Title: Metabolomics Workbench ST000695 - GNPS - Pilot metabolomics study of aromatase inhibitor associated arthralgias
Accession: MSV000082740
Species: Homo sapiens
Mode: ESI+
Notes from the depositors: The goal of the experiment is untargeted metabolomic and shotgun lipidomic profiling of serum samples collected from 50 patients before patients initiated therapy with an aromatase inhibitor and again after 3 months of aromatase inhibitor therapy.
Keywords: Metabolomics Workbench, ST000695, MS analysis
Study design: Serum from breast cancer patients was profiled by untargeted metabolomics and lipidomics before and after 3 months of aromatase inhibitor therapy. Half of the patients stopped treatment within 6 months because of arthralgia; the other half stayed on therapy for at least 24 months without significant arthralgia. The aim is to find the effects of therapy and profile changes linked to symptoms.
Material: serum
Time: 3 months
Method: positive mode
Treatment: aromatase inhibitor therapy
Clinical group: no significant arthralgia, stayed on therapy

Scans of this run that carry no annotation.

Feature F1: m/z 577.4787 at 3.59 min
119.084 22
120.091 9
133.067 3
195.038 15
249.197 4
263.125 3
265.214 3
308.117 5
391.349 11
398.203 9
449.369 4
523.445 5
531.279 4
532.271 100
541.457 11
559.468 38
560.465 4
577.476 66

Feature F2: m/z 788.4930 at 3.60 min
59.063 5
89.063 1
184.078 7
525.178 4
664.069 4
788.495 100

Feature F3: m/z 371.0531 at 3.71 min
59.063 38
116.967 40
123.113 4
129.054 8
134.977 7
148.882 6
195.035 100
252.958 5
268.261 28
268.957 8
293.010 14
310.981 6
310.997 20
329.005 38
371.052 89

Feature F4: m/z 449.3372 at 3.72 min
59.062 100
195.037 12
196.037 6
243.018 7
255.001 9
344.982 8
367.282 5
431.294 18
449.339 98

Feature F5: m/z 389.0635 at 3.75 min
116.968 26
134.978 4
195.036 100
371.054 24
389.064 9

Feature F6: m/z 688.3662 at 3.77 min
105.072 11
329.114 3
431.224 24
551.284 98
551.308 17
671.305 31
671.339 71
671.370 24
688.371 100

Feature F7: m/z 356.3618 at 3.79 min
59.063 100
253.137 4
253.146 12
298.306 5
339.187 10
339.255 12
339.322 5
356.362 27

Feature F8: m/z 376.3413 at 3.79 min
57.072 6
71.087 4
85.102 3
95.087 5
182.189 7
249.251 5
267.266 25
285.272 4
341.303 100
359.316 46

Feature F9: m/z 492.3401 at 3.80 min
113.096 4
116.967 7
152.987 6
195.034 63
251.044 12
307.104 13
307.121 4
363.174 58
363.204 5
419.232 65
475.293 100
475.338 5
492.337 100

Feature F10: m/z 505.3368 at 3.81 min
59.062 100
116.974 22
133.061 12
429.367 42
447.367 11
447.385 80
496.886 34

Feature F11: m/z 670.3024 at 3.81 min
541.150 13
597.216 22
653.279 100
653.358 17
670.304 13

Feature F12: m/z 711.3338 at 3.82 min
59.063 2
711.339 100

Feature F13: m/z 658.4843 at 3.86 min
133.067 2
133.085 1
177.090 29
459.251 7
598.419 3
641.115 1
641.440 1
658.487 100

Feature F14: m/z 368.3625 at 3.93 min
59.063 73
87.046 5
101.061 42
149.023 18
195.035 7
217.141 14
221.070 7
229.908 5
247.922 12
307.982 11
308.091 5
310.307 8
333.276 5
351.204 6
351.236 100
351.294 7
351.325 10
368.363 68

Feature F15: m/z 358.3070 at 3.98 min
229.033 5
256.965 11
341.092 100
341.300 3
358.305 66

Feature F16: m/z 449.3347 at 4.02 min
59.063 73
195.040 2
282.940 3
414.313 5
449.339 100

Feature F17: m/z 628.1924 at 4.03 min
207.031 5
223.064 20
241.070 4
266.998 16
281.055 16
285.013 3
297.083 10
341.015 14
355.070 100
371.100 100
389.117 3
429.088 15
445.122 30
593.156 9
628.193 54

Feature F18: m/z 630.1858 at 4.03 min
223.067 17
224.061 10
225.062 12
268.995 19
281.046 10
283.051 14
341.021 8
343.016 15
355.065 18
355.077 12
356.070 31
357.068 66
371.100 36
372.105 32
373.099 81
431.083 16
447.121 30
630.190 100

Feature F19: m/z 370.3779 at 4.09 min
59.063 100
85.066 12
127.150 7
227.131 27
273.164 5
310.971 11
325.279 8
325.296 6
325.326 42
335.221 9
335.261 9
335.289 12
335.330 20
353.176 6
353.232 20
353.332 25
353.352 24
370.376 77

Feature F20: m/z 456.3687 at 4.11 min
121.099 8
125.101 7
165.095 9
277.264 9
279.221 11
295.198 9
315.303 16
317.319 10
333.312 39
351.327 51
361.309 17
379.329 7
395.359 10
398.323 9
415.275 16
421.370 13
439.342 100
439.390 24

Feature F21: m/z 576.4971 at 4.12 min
137.133 5
279.231 58
279.261 4
291.232 3
414.279 4
447.336 6
473.321 4
479.089 7
479.394 10
496.422 4
501.340 4
523.438 8
531.271 6
541.448 18
559.378 5
559.432 8
559.468 100
576.494 83

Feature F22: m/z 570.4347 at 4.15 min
133.065 6
177.091 57
371.208 12
489.463 7
489.482 2
517.462 6
535.471 6
553.471 8
553.498 2
570.434 100

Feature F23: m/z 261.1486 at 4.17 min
54.986 12
98.976 100
99.979 28
141.006 24
141.040 4
142.038 8
158.998 27
159.029 12
159.996 25
160.005 4
201.022 14
201.057 28

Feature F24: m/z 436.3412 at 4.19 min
149.024 82
167.033 16
261.145 7
279.160 13
391.284 75
401.335 3
419.339 6
436.338 100

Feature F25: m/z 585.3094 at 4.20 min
116.969 10
195.035 100
585.312 18

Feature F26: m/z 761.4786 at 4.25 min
179.107 4
219.174 82
688.389 3
744.451 10
761.481 100

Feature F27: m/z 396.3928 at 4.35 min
59.063 100
101.060 8
113.132 5
149.023 43
249.075 6
261.149 4
379.216 16
396.396 34

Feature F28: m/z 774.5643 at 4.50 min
184.074 19
756.550 35
774.559 100

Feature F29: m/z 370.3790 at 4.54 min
57.073 5
59.063 47
109.102 4
165.164 4
196.035 4
212.236 4
296.308 4
317.313 5
324.319 14
325.285 7
325.326 100
335.294 13
335.326 5
353.179 8
353.234 4
353.256 12
353.313 4
353.341 16

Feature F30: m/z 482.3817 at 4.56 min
89.059 8
105.069 3
133.065 29
133.086 12
177.090 100
281.053 5
283.153 26
283.172 46
362.318 5
373.105 9
441.298 14
465.353 10
465.371 24
465.394 5

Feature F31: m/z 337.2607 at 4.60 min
59.064 17
95.087 5
201.044 19
234.962 6
277.032 19
279.095 100
295.040 9
302.292 12

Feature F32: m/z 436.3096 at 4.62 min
71.087 4
98.972 2
127.149 3
149.022 7
167.023 3
275.160 2
338.339 2
374.266 6
376.288 50
391.278 2
394.295 9
419.313 13
419.367 2
436.310 100

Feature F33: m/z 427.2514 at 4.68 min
101.060 2
109.101 2
164.986 10
179.000 19
180.980 5
194.996 8
196.976 1
247.064 10
261.081 4
263.056 3
265.071 2
324.326 2
329.146 2
345.175 2
410.282 2
410.396 1
410.415 3
427.251 100

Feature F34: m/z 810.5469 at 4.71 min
184.071 7
321.315 4
338.341 100
417.156 23
473.321 17
616.190 4

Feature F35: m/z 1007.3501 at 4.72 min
479.081 4
895.228 43
951.294 25
1007.355 100

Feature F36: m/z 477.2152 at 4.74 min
213.165 3
215.142 12
223.052 15
243.176 4
271.207 17
279.114 25
305.034 14
335.178 52
361.097 34
417.159 100

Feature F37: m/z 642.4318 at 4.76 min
511.187 3
512.190 10
513.194 13
568.251 5
569.256 12
624.312 5
625.319 100

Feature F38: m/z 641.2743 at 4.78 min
511.191 10
512.193 14
567.252 5
568.254 13
623.314 9
624.318 100

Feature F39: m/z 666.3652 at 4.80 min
509.184 11
565.244 8
621.309 100
666.366 91

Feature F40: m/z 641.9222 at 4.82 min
280.119 3
455.132 4
456.128 4
510.185 3
511.190 13
512.194 18
513.189 3
567.248 7
568.254 12
569.251 4
624.316 100
625.323 24

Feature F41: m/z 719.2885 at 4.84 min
184.073 100
621.185 4
659.257 8
701.544 4
701.556 4
717.290 8

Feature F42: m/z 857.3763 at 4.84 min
116.970 3
195.035 23
237.083 100
737.248 6
857.384 44

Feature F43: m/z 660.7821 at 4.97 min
184.073 3
279.116 5
453.123 10
509.182 4
565.248 12
600.430 29
621.286 20
621.313 25
621.335 5
625.439 10
627.164 17
643.464 27
652.269 88
660.785 100

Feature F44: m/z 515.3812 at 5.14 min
59.064 21
100.112 4
101.110 3
195.027 3
227.195 2
237.091 6
455.301 8
515.383 100

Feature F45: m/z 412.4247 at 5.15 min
59.062 100
87.046 9
100.115 8
117.092 15
175.130 19
217.025 12
218.023 16
232.985 34
250.982 10
293.009 16
310.980 20
352.049 19
367.263 9
377.257 18
377.339 13
395.265 87
395.378 9
412.420 80

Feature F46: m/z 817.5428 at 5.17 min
163.112 9
179.105 4
195.037 4
219.174 25
364.185 5
470.226 7
503.287 6
526.284 7
576.268 11
582.347 5
632.328 24
688.392 73
697.510 3
713.472 5
744.454 29
757.526 6
800.518 15
817.545 100

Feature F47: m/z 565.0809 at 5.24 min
195.036 25
268.953 4
310.997 6
329.006 11
371.054 100
565.082 9

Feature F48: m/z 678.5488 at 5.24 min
184.073 23
185.075 10
186.077 8
187.085 2
660.547 1
675.528 1
676.350 1
678.549 100

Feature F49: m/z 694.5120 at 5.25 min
133.083 1
184.074 1
280.262 3
458.402 1
458.435 5
474.452 4
474.461 11
492.465 1
492.481 7
579.531 15
636.386 6
664.967 10
664.991 3
694.514 100

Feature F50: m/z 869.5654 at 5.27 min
184.073 24
675.541 100
869.572 19

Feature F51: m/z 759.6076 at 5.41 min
184.073 24
701.555 100

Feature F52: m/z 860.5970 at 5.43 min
262.255 20
264.263 5
280.265 3
500.483 13
518.491 66
536.503 14
621.347 3
680.555 3
800.531 11
802.538 4
842.601 86
860.601 100

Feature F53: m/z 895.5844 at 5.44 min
184.073 17
701.555 100
895.589 20

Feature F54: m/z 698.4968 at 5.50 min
119.086 11
385.292 2
413.325 2
515.373 1
519.358 2
533.385 1
639.437 1
653.436 31
698.495 100

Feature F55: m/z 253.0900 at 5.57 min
59.063 40
116.968 62
134.979 6
195.036 100
253.091 9

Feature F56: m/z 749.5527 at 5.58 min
146.983 1
184.071 5
185.075 1
528.481 1
566.487 22
652.449 1
690.475 24
690.519 1
690.564 2
691.563 13
696.813 1
700.646 1
747.123 1
749.549 100

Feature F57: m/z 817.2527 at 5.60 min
59.062 10
162.957 3
179.108 10
184.074 10
195.037 5
219.172 22
220.176 5
233.188 4
470.228 5
536.354 5
688.393 4
758.469 5
759.592 11
765.019 5
800.510 15
800.552 6
814.909 3
817.250 100

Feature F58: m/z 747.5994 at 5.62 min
184.073 52
689.556 100
729.594 6
747.599 86

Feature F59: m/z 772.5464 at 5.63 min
124.999 1
184.073 13
496.340 1
529.477 1
652.457 1
653.463 3
712.544 11
772.544 100

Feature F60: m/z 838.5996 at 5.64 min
184.073 11
780.548 100
838.601 29
